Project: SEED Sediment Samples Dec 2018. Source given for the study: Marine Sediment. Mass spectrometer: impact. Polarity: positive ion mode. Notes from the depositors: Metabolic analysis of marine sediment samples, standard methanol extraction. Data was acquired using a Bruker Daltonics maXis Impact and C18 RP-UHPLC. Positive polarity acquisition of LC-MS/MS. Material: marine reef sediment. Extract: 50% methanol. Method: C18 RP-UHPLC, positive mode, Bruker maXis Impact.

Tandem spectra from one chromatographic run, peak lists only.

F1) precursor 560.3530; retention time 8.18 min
>30%:
560.352
<10%:
309.279, 310.281

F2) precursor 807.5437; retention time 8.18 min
>30%:
807.543

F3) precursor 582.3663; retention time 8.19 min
>30%:
582.365
<10%:
309.279, 310.299, 311.285, 516.830, 580.352

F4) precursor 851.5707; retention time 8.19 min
>30%:
851.570
<10%:
200.950, 226.954, 310.929, 378.915, 538.341, 538.839, 539.353, 659.288, 660.287, 717.235, 819.016, 819.516, 848.533, 849.549

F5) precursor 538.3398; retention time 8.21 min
>30%:
538.339
<10%:
200.952, 309.279, 310.283

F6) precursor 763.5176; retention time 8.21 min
>30%:
763.517

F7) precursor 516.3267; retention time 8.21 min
>30%:
516.326
<10%:
309.278, 310.284

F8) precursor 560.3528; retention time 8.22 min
>30%:
560.352
<10%:
216.925, 309.285, 311.290, 494.314, 494.810

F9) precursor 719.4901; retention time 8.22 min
>30%:
719.491

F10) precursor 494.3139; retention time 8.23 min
>30%:
494.313
<10%:
309.279, 310.281

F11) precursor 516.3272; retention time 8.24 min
>30%:
516.326
<10%:
309.279, 310.284

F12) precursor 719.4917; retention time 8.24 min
>30%:
719.492
